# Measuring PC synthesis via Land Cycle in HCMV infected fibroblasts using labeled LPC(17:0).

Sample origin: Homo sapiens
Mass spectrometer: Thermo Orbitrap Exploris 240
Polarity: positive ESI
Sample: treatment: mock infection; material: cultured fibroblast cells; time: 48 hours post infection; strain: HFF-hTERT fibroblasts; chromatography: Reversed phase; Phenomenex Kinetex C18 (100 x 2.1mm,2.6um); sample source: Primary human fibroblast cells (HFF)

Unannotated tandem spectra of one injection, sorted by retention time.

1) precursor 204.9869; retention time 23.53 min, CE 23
* 84.9597 = 14
* 88.9781 = 32
* 202.0891 = 26
* 204.9869 = 100

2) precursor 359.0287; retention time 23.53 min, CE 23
* 58.6635 = 73
* 64.1576 = 100
* 73.9903 = 81
* 84.6754 = 73
* 95.2997 = 69
* 99.8265 = 79
* 100.2457 = 76
* 254.8393 = 76
* 331.8329 = 74

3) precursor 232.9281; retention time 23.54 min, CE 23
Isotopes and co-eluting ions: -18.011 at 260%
* 52.5494 = 92
* 56.1902 = 98
* 103.7128 = 89
* 134.6946 = 100
* 137.0372 = 88
* 174.8116 = 93

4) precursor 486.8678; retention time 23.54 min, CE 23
* 58.9823 = 79
* 59.0040 = 88
* 104.0083 = 89
* 350.8918 = 100

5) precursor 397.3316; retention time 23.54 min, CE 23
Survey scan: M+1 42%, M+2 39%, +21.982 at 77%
* 52.9343 = 25
* 86.0863 = 24
* 101.8589 = 29
* 111.0850 = 31
* 141.9673 = 24
* 187.2217 = 23
* 196.2105 = 27
* 390.0881 = 28
* 397.3313 = 100

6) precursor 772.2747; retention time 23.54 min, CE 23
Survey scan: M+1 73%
* 107.9669 = 79
* 123.9704 = 56
* 202.0889 = 100
* 693.8230 = 60
* 715.0321 = 55

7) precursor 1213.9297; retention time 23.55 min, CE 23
* 128.6727 = 82
* 145.6812 = 79
* 147.5493 = 85
* 1155.4153 = 100

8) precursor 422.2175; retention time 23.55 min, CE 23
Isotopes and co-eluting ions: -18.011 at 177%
* 55.2110 = 69
* 65.8536 = 66
* 67.5545 = 81
* 69.5734 = 71
* 83.6211 = 74
* 128.5266 = 75
* 156.6628 = 92
* 158.2232 = 86
* 164.1904 = 71
* 198.7202 = 73
* 223.4055 = 68
* 228.9353 = 100

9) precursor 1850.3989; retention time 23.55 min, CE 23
* 332.7953 = 100
* 332.8215 = 99
* 418.0617 = 90
* 529.6320 = 91

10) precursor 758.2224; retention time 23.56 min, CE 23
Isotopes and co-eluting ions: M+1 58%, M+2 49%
* 149.0450 = 9
* 167.0557 = 9
* 202.0889 = 8
* 221.0849 = 15
* 239.0949 = 23
* 281.0507 = 26
* 299.0617 = 100
* 299.0821 = 8
* 341.0186 = 8
* 355.0703 = 42
* 359.0287 = 35
* 415.0370 = 34
* 429.0883 = 63
* 503.1067 = 55

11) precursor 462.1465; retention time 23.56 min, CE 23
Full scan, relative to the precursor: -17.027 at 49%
* 117.9150 = 100
* 122.9979 = 92
* 260.8888 = 88
* 285.9146 = 84
* 286.0020 = 92
* 337.3550 = 99
* 434.2146 = 79

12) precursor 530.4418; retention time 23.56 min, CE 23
* 136.6735 = 45
* 142.6695 = 48
* 202.0888 = 100
* 267.6382 = 50
* 451.1255 = 52

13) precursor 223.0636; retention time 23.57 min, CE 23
* 52.9084 = 13
* 61.9554 = 12
* 154.0752 = 14
* 165.0686 = 13
* 193.8429 = 13
* 223.0639 = 100

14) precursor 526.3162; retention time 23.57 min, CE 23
* 72.0159 = 97
* 163.8434 = 88
* 179.8720 = 100
* 198.1015 = 89
* 209.0424 = 95
* 344.6512 = 97
* 368.6545 = 95

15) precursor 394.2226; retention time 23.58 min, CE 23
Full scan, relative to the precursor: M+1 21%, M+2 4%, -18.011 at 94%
* 50.0247 = 92
* 73.0531 = 89
* 171.8445 = 95
* 309.8058 = 100
* 336.8430 = 97

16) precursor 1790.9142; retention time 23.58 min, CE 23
* 295.0136 = 100
* 388.8511 = 80
* 433.8015 = 73
* 493.0508 = 85
* 512.0134 = 90
* 519.0728 = 79
* 659.1000 = 92
* 1263.5547 = 86
* 1688.4254 = 90

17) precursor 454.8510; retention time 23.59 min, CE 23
* 110.0228 = 53
* 202.0657 = 100
* 224.7711 = 54
* 365.2016 = 61
* 376.9898 = 61
* 386.8637 = 70

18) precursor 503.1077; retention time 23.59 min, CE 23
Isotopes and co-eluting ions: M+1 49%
* 62.9322 = 52
* 73.0969 = 41
* 97.1233 = 44
* 111.8474 = 47
* 127.1384 = 47
* 149.0449 = 79
* 281.0524 = 52
* 299.0150 = 47
* 299.0619 = 100
* 359.0285 = 74
* 415.0356 = 71
* 503.1092 = 47

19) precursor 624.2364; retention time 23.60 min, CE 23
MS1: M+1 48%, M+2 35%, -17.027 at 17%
* 201.0702 = 95
* 242.9377 = 90
* 346.9801 = 85
* 561.5971 = 95
* 589.8631 = 100

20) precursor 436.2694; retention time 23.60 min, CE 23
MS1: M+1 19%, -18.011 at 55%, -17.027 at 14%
* 57.7186 = 79
* 59.4818 = 80
* 67.2532 = 78
* 73.0901 = 86
* 79.5158 = 76
* 85.2518 = 71
* 91.5566 = 88
* 137.1173 = 78
* 143.5417 = 88
* 204.3692 = 73
* 240.6842 = 100
* 258.6509 = 82
* 423.9842 = 84

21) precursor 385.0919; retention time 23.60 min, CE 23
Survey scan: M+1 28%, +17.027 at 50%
* 57.8921 = 8
* 59.8685 = 12
* 79.4109 = 8
* 82.5144 = 8
* 123.2236 = 9
* 123.7504 = 9
* 134.2549 = 8
* 148.9048 = 7
* 153.6371 = 9
* 289.5560 = 9
* 385.0918 = 100

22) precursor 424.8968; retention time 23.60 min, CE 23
* 50.9004 = 82
* 127.0462 = 100
* 220.1218 = 82
* 253.1282 = 87
* 302.3026 = 90

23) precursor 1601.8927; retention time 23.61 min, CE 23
* 161.7891 = 92
* 173.6310 = 79
* 239.5284 = 77
* 242.9791 = 79
* 520.4766 = 95
* 594.0901 = 84
* 768.4118 = 93
* 1115.0448 = 99
* 1426.2776 = 99
* 1598.5253 = 100

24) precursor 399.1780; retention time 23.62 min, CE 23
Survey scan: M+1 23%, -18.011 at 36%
* 85.0005 = 3
* 119.9239 = 3
* 202.0658 = 5
* 287.1113 = 3
* 306.6936 = 3
* 399.1777 = 100

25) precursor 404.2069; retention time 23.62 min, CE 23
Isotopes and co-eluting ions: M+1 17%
* 202.0656 = 100
* 222.1989 = 70
* 337.1729 = 67
* 353.9436 = 75

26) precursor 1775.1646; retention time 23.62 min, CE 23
* 162.5097 = 78
* 188.9097 = 76
* 360.9048 = 71
* 446.2792 = 73
* 496.4205 = 71
* 741.9353 = 80
* 986.0006 = 80
* 1109.4554 = 79
* 1133.6305 = 74
* 1228.0107 = 77
* 1582.1907 = 100

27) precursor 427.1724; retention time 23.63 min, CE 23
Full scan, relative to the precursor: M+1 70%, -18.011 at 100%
* 66.0995 = 19
* 143.9353 = 21
* 171.2117 = 16
* 202.0656 = 30
* 389.1920 = 20
* 427.1713 = 100

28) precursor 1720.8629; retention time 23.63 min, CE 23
* 153.1481 = 86
* 156.5311 = 98
* 161.7657 = 86
* 161.7753 = 84
* 179.9234 = 81
* 356.3078 = 88
* 450.5330 = 86
* 500.3142 = 99
* 633.2957 = 100

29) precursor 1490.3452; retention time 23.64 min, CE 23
* 242.1106 = 81
* 261.2842 = 90
* 303.0341 = 83
* 373.2705 = 85
* 392.4466 = 90
* 469.2026 = 100
* 765.4544 = 95
* 1441.2498 = 93

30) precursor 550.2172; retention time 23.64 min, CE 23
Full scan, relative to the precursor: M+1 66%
* 105.0469 = 88
* 144.9691 = 71
* 216.0027 = 90
* 239.2909 = 84
* 293.6978 = 83
* 347.3748 = 96
* 372.9241 = 100
* 388.9282 = 79
